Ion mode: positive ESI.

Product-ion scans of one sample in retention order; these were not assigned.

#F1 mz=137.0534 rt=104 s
mz,intensity
110.034,100
119.034,96
94.040,69
92.023,41
110.044,26
120.046,19
110.056,15
120.040,13
120.030,12
110.013,9
121.047,8
95.044,8
91.056,7
105.037,7
120.018,7
119.054,6
111.040,6
129.047,5

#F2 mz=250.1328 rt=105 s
mz,intensity
121.076,100
232.105,31
84.045,28
104.050,26
130.049,23
233.096,16
173.984,16
187.087,15
186.103,14
233.111,14
187.105,14
130.065,11
162.033,10
106.066,8
122.087,7
208.044,7
232.130,7
138.091,6

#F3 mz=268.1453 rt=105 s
mz,intensity
121.076,100
94.065,76
232.108,51
122.060,34
137.046,33
123.068,27
84.045,26
130.050,21
250.120,18
233.093,14
106.065,13
104.049,12
233.110,12
122.079,11
187.086,11
95.069,10
93.057,7
139.086,6

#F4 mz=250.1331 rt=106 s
mz,intensity
121.076,100
232.109,71
187.089,30
104.049,23
84.045,18
233.091,15
130.050,15
106.064,12
186.098,11
232.135,11
122.078,8
118.065,6
188.088,6
233.115,5
162.035,5
121.096,5
175.080,4
234.089,4

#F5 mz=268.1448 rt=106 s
mz,intensity
121.076,100
94.065,79
232.108,52
122.060,35
123.069,28
84.044,23
130.050,22
233.093,17
104.049,13
250.119,12
233.109,12
106.065,12
187.086,11
122.078,11
137.045,8
93.059,7
139.087,6
175.087,6

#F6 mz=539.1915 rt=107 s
mz,intensity
268.129,100
250.118,96
251.121,75
412.094,72
253.942,70
410.989,63
252.128,53
428.121,48
121.078,44
227.059,41
281.962,39
273.064,36
269.127,36
410.975,34
124.073,29
270.132,29
208.948,28
428.994,27

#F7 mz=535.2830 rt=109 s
mz,intensity
268.129,100
250.119,97
121.076,27
232.108,16
94.065,14
269.131,12
251.123,11
123.066,6
268.167,6
250.155,5
233.096,5
233.106,5
130.050,5
122.060,5

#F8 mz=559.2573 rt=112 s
mz,intensity
250.117,100
268.130,87
121.077,45
251.123,15
232.106,14
94.064,14
269.138,13
122.084,9
268.155,8
233.113,7
233.093,7
130.051,6
268.169,5
268.184,5
290.125,5
250.035,4
290.112,4
432.939,3

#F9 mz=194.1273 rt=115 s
mz,intensity
135.043,100
107.048,54
86.062,27
135.056,21
177.075,18
175.013,17
111.022,16
160.088,16
118.978,15
125.010,15
138.065,15
87.042,14
147.081,14
107.086,13
136.045,13
93.043,12
115.076,12
121.077,12

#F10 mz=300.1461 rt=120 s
mz,intensity
85.029,100
147.064,70
145.047,62
247.085,45
111.046,43
129.062,33
101.020,32
121.051,28
165.080,25
99.043,19
127.037,15
91.044,13
287.124,12
130.052,11
204.083,10
100.050,10
110.104,10
191.185,10

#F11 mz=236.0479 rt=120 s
mz,intensity
136.952,100
176.982,98
158.974,59
175.020,56
125.005,46
152.997,45
193.030,41
163.081,40
170.081,39
175.029,33
118.063,30
125.017,30
196.110,30
111.006,29
212.123,28
89.964,27
165.109,27
107.950,26

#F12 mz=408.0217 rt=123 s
mz,intensity
207.966,100
307.981,78
325.994,59
225.975,46
179.973,39
308.993,36
290.980,36
190.965,33
308.979,21
162.970,21
291.000,15
226.977,12
180.977,10
308.012,9
101.023,8
90.950,8
99.057,7
161.962,7

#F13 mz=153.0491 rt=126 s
mz,intensity
110.035,100
136.015,22
128.044,14
111.038,11
110.060,6
108.020,5

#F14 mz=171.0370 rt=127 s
mz,intensity
97.028,100
85.072,52
125.106,49
136.011,49
115.051,48
86.061,46
97.043,43
134.060,43
87.041,42
93.067,39
137.052,39
109.026,36
140.947,34
84.048,31
152.092,27
153.044,27
108.920,22
108.911,19

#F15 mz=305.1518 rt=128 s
mz,intensity
153.040,100
154.025,34
233.114,25
113.063,21
84.043,20
188.924,18
136.013,16
135.011,15
149.023,14
82.042,13
125.032,13
109.072,12
204.129,11
231.109,11
225.026,11
92.049,10
197.033,10
212.056,10

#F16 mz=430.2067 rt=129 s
mz,intensity
266.114,100
137.072,39
136.059,29
92.049,17
267.119,15
175.085,13
428.048,12
136.040,12
266.141,12
407.219,10
412.174,9
307.087,8
248.102,8
129.082,7
326.125,7
369.132,7
283.117,7
130.110,7

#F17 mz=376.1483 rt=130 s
mz,intensity
247.083,100
184.047,71
158.071,70
185.057,29
186.065,24
203.092,22
159.071,21
187.065,21
159.080,20
358.101,20
157.038,19
268.116,18
314.128,18
224.079,18
141.049,16
84.043,15
225.895,15
245.055,15

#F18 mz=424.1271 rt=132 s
mz,intensity
295.059,100
192.032,69
259.039,58
349.071,32
277.049,28
260.022,25
214.016,24
156.012,16
114.001,14
232.025,12
296.061,12
174.022,12
278.035,10
260.043,10
186.021,9
407.072,7
116.015,7
128.017,7

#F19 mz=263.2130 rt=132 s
mz,intensity
132.101,100
86.096,89
133.107,15
87.101,8
131.976,6
136.954,6
159.970,6
177.985,6
102.946,3
108.045,3

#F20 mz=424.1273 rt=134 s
mz,intensity
295.059,100
192.033,65
259.038,62
349.070,44
277.049,42
260.023,28
214.017,27
156.011,15
296.062,14
84.044,11
278.033,11
114.001,10
260.038,10
186.022,8
174.022,8
241.028,8
232.028,8
261.027,7

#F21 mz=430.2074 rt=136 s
mz,intensity
250.115,100
121.076,78
266.114,43
203.081,36
137.071,30
92.051,26
84.044,18
136.063,16
186.105,15
147.094,14
136.071,12
233.093,11
196.063,10
251.126,10
252.141,10
78.047,9
348.072,9
94.078,8

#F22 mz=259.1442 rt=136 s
mz,intensity
213.124,100
84.081,61
195.113,30
214.126,16
168.101,7
114.056,5
85.084,5
196.117,5
170.082,4
149.110,3

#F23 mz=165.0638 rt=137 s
mz,intensity
123.045,100
95.048,94
119.048,73
91.054,28
95.058,23
123.061,12
147.038,11
120.053,9
124.069,7
124.050,7
107.060,7
136.083,6
103.064,6
128.075,6
149.046,6
120.163,5
92.061,5
80.046,4

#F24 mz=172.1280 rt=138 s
mz,intensity
112.087,100
155.096,26
98.059,13
118.088,12
113.070,11
156.094,9
164.951,9
110.072,8
168.981,8
162.985,7
87.082,6
159.970,6
138.171,6
83.064,5
111.891,4
131.044,4
108.920,4
117.131,4

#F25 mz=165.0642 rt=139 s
mz,intensity
123.044,100
95.050,65
119.050,38
91.054,25
120.053,12
147.046,11
119.070,9
109.064,8
119.061,7
124.049,7
77.039,6
103.055,6
96.053,6
94.041,4
123.066,4
137.061,4
103.068,4
92.059,3

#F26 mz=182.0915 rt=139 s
mz,intensity
136.076,100
91.054,73
123.045,66
119.049,51
95.049,21
107.049,16
147.044,15
137.078,11
165.053,10
124.047,9
92.058,7
120.054,6
118.065,4
103.054,4

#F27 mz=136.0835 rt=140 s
mz,intensity
91.053,100
107.050,25
119.050,14
92.057,9
118.063,6
119.073,3

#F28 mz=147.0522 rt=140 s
mz,intensity
91.055,100
119.050,81
120.086,16
120.080,13
95.046,8
103.055,8
112.134,8
114.055,6
98.013,5
107.950,5
118.869,5

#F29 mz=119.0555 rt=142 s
mz,intensity
91.054,100
92.079,15
96.008,11
111.046,9
92.058,8
119.053,8
103.061,7
89.040,6
90.044,6
93.031,4
115.047,4

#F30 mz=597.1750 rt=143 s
mz,intensity
417.075,100
208.014,40
208.009,36
254.013,35
208.016,29
372.074,24
136.073,21
424.103,18
182.084,17
207.994,17
415.078,15
418.059,14
184.981,13
119.058,12
253.997,11
252.010,11
309.081,11
465.092,11

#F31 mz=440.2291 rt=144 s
mz,intensity
182.079,100
213.127,31
133.111,23
309.030,21
344.987,21
399.790,21
132.096,21
259.985,21
280.142,19
167.060,18
259.117,18
319.179,18
373.938,18
151.981,18
153.110,17
261.122,17
292.005,16
259.132,16

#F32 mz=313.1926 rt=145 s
mz,intensity
182.082,100
165.055,89
136.076,76
123.045,46
132.101,30
119.049,30
86.095,23
165.066,18
91.054,16
183.086,16
95.047,14
147.044,12
182.104,8
183.098,7
136.099,6
176.986,5
137.076,5
132.124,4

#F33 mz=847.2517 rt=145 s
mz,intensity
424.103,100
295.058,33
259.037,24
192.032,20
277.050,20
349.070,15
278.034,10
426.095,10
425.115,8
425.098,8
424.159,8
182.078,6
260.022,5
349.048,4
424.181,4
361.074,4
774.032,4
407.074,4

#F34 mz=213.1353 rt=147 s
mz,intensity
108.042,100
108.050,59
124.048,24
166.044,16
88.050,14
126.048,14
96.081,13
204.985,12
206.091,12
121.101,9
114.935,8
142.913,6
107.942,5
134.102,5
154.819,5
195.196,5
205.764,4

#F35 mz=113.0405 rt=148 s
mz,intensity
96.008,100
95.032,15
95.025,13
97.014,9
96.985,5
96.039,4

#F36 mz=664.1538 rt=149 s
mz,intensity
136.061,100
542.063,73
524.057,64
348.072,40
428.034,24
259.036,17
113.034,17
250.090,14
136.087,14
526.057,14
424.109,14
543.104,12
207.068,12
123.058,11
108.042,11
424.093,10
365.245,10
394.865,10

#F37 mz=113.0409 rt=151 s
mz,intensity
96.008,100
95.024,19
97.011,11
97.881,4

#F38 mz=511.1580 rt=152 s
mz,intensity
267.058,100
267.073,37
267.089,26
386.083,14
466.857,14
241.921,13
371.055,13
268.061,12
231.973,11
239.129,11
113.037,11
353.055,11
136.058,11
315.987,11
338.966,11
364.043,11
207.013,10
256.977,10

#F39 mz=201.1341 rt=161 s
mz,intensity
100.968,100
148.991,86
131.973,70
159.969,64
176.984,64
193.025,49
138.022,46
86.072,43
113.037,43
131.985,43
157.004,41
84.080,40
180.979,40
89.024,37
132.995,36
118.939,35
85.053,33
88.934,33

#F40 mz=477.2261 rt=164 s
mz,intensity
239.102,100
110.060,27
222.077,22
84.044,12
240.108,11
239.141,6
130.051,5
193.099,4

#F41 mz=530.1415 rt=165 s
mz,intensity
444.083,100
440.103,88
232.005,85
334.985,68
486.117,68
208.976,62
133.998,58
440.126,58
461.094,58
422.075,55
210.006,54
263.014,54
462.091,54
224.018,53
475.710,47
130.054,46
396.988,46
120.042,45

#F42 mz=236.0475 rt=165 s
mz,intensity
110.060,100
222.074,34
222.083,32
84.050,31
130.050,30
176.982,21
200.001,16
108.048,15
124.999,14
221.096,13
193.023,12
125.013,12
118.084,11
130.059,10
135.967,10
145.958,10
133.055,9
219.039,9

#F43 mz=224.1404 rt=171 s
mz,intensity
165.054,100
121.064,32
93.070,27
166.071,16
152.065,15
162.053,14
91.055,13
164.038,12
89.037,12
197.067,11
168.060,10
162.062,10
165.079,10
113.962,10
119.048,10
94.074,9
133.048,9
178.130,9

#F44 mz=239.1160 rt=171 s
mz,intensity
110.060,100
84.045,95
222.078,47
178.095,34
162.970,29
176.073,28
135.041,26
85.006,23
122.993,22
160.963,22
152.996,21
134.972,20
97.008,20
117.955,20
130.051,20
129.066,19
131.968,19
136.959,19

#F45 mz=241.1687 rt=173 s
mz,intensity
130.051,100
222.075,89
141.958,54
110.059,51
107.046,43
91.060,37
125.003,35
239.165,35
196.134,34
158.015,33
84.046,31
121.079,31
210.119,31
96.985,30
151.979,30
157.127,30
239.245,30
110.090,29

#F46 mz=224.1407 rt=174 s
mz,intensity
165.052,100
93.072,69
121.063,65
91.053,65
94.076,39
166.056,34
119.048,25
167.058,25
165.079,23
92.064,18
203.024,17
77.038,17
158.973,16
130.049,16
165.851,16
90.060,15
132.967,15
149.957,14

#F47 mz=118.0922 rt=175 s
mz,intensity
109.133,100
74.990,67

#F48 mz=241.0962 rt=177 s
mz,intensity
84.049,100
110.064,72
196.096,63
159.972,53
153.074,47
153.127,47
137.131,41
96.934,40
189.013,40
156.031,39
227.100,39
85.099,37
148.012,37
134.007,35
139.978,35
168.055,35
172.990,35
177.077,35

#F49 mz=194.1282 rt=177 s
mz,intensity
135.043,100
138.067,39
136.056,25
177.063,24
107.051,22
153.027,22
83.062,21
133.948,18
138.058,17
99.063,16
158.955,16
135.029,16
153.102,14
174.004,14
132.947,13
126.905,9
146.847,9
166.844,9

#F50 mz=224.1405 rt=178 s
mz,intensity
165.056,100
93.070,79
91.053,75
121.064,54
103.054,27
79.054,22
122.069,18
93.082,18
153.013,14
77.037,11
94.073,11
121.081,11
106.994,11
182.004,11
92.064,10
179.988,10
194.023,10
162.979,10

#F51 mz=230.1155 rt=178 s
mz,intensity
194.079,100
117.960,27
213.926,25
176.971,24
173.996,23
86.096,23
128.938,23
93.048,22
176.064,22
172.992,21
195.087,21
203.958,21
226.939,21
94.063,20
195.072,18
142.069,16
193.022,16
212.078,16

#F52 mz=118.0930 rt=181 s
mz,intensity
92.049,100
111.985,83
88.934,77

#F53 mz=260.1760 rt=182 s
mz,intensity
114.092,100
197.127,81
131.118,51
176.983,37
243.131,32
114.102,29
84.043,18
202.997,17
159.968,17
114.112,15
138.091,13
130.052,12
155.120,11
242.147,10
115.097,10
184.096,9
132.956,9
148.057,8

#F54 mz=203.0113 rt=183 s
mz,intensity
184.097,100
116.974,43
131.972,37
136.955,34
102.968,26
186.095,26
166.996,24
113.964,23
115.976,23
116.068,23
148.990,23
141.963,22
163.063,22
84.971,21
107.950,21
159.964,21
154.968,21
84.083,20

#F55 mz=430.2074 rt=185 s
mz,intensity
250.120,100
121.075,35
266.113,25
232.113,20
136.061,10
266.134,7
232.128,7
137.081,6
267.120,5
136.099,5
250.152,4
193.061,4
236.102,4
175.086,4
92.051,3
259.127,3
334.012,3
187.094,3

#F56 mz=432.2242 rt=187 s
mz,intensity
250.117,100
121.076,48
232.108,39
251.123,16
233.090,13
187.088,11
266.113,11
250.155,10
250.141,9
430.174,8
186.102,7
84.043,6
122.080,6
233.109,5
104.050,5
233.119,5
137.069,4
106.064,3

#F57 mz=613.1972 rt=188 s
mz,intensity
231.042,100
484.118,75
177.034,45
235.021,33
355.076,23
265.029,19
179.051,18
199.070,17
185.036,17
232.044,13
485.119,13
231.068,13
131.047,11
486.115,9
155.080,8
177.054,8
409.083,8
130.051,8

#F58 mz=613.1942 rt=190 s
mz,intensity
231.044,100
484.117,65
177.033,46
235.020,27
355.076,23
179.048,18
485.114,15
199.071,11
155.080,10
538.130,10
130.054,10
486.114,9
232.045,9
231.069,8
181.058,8
595.143,8
265.032,8
185.037,8

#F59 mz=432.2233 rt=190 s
mz,intensity
250.119,100
121.076,40
232.107,32
187.086,13
251.121,10
233.092,8
186.102,6
104.048,6
266.114,6
84.045,5
430.183,3

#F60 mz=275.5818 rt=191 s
mz,intensity
176.985,100
158.974,41
163.976,22
203.000,21
194.990,20
178.998,19
174.989,17
118.943,14
200.002,14
146.994,13
236.038,12
199.994,11
230.130,11
238.053,8
80.050,7
151.001,7
136.952,7
161.895,7

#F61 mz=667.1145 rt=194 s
mz,intensity
231.042,100
288.066,69
361.008,69
269.013,68
284.023,51
605.026,46
288.118,45
614.159,37
284.977,36
320.954,36
190.970,35
271.009,34
292.951,33
439.996,32
237.171,30
244.009,30
246.099,29
336.951,29

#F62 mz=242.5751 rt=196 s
mz,intensity
109.024,100
136.957,85
165.156,85
122.061,80
144.968,80
232.101,80
159.964,77
173.986,77
112.040,75
223.113,75
228.001,73
88.932,70
102.946,70
147.079,70
149.070,70
132.103,68
204.987,68
79.048,65

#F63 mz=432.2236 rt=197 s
mz,intensity
250.119,100
121.076,45
232.109,28
251.121,17
250.144,11
187.084,9
130.051,8
233.093,7
106.064,5
233.109,5
186.102,5
84.044,4
104.048,4

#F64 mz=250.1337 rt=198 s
mz,intensity
121.074,100
175.090,59
176.089,51
92.048,48
145.077,41
157.073,32
211.947,31
131.086,30
128.075,29
145.062,29
163.026,28
192.993,26
193.996,26
230.026,26
84.045,25
122.078,25
159.092,25
174.107,25

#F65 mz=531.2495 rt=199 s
mz,intensity
266.115,100
137.071,27
267.118,15
203.081,13
175.086,8
84.044,5
266.158,4
92.049,4
248.106,3
248.100,3

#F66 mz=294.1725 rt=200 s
mz,intensity
276.143,100
230.141,91
258.135,90
132.100,18
276.182,18
276.194,12
130.083,10
230.163,10
249.153,10
86.098,10
277.152,9
127.038,9
144.100,9
278.145,9
161.093,8
259.141,8
212.125,7
84.084,6

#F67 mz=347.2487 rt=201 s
mz,intensity
84.082,100
152.057,86
136.063,73
216.141,51
282.878,49
276.946,39
209.088,34
250.879,32
110.037,31
129.108,31
116.994,30
214.991,30
219.132,29
290.104,29
164.054,28
206.927,27
246.163,27
308.191,27

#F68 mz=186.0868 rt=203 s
mz,intensity
140.071,100
112.079,62
148.963,28
134.962,17
90.948,12
138.133,11
102.968,11
126.991,11
99.030,11
114.966,10
141.080,8
139.991,8
141.051,8
118.968,8
148.982,8
85.026,7
116.971,7
167.997,6

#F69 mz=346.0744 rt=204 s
mz,intensity
152.057,100
153.039,45
135.040,23
157.027,15
279.072,13
153.070,13
201.976,12
136.068,11
302.115,11
211.088,11
248.048,11
344.146,11
273.854,11
319.013,11
128.068,10
153.059,10
135.027,10
264.925,10

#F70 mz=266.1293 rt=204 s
mz,intensity
137.071,100
175.088,82
84.044,76
120.044,62
92.051,53
203.082,47
121.052,46
130.052,41
147.090,19
130.064,19
248.101,15
132.068,14
204.084,14
85.047,13
137.088,13
109.075,9
138.073,9
157.074,9

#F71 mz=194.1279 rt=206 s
mz,intensity
135.045,100
125.006,35
175.089,24
107.051,20
136.050,16
83.048,16
105.041,16
137.040,15
116.045,14
135.077,14
154.945,12
106.991,11
192.149,10
136.040,8
131.030,6
107.067,5
121.848,4

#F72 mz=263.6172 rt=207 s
mz,intensity
175.090,100
84.044,72
136.053,61
137.076,41
176.981,30
149.004,27
130.051,25
92.054,24
175.976,22
163.977,21
136.952,20
224.081,19
149.137,18
233.089,18
115.002,17
203.004,17
143.001,17
175.115,17

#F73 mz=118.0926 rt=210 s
mz,intensity
105.041,100
106.944,10

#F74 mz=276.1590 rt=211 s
mz,intensity
176.985,100
203.000,41
194.994,35
158.972,24
153.956,23
132.994,21
236.035,21
230.137,20
174.991,19
136.956,17
204.004,15
148.984,14
164.980,13
151.960,12
177.990,11
219.056,11
90.951,11
203.017,10
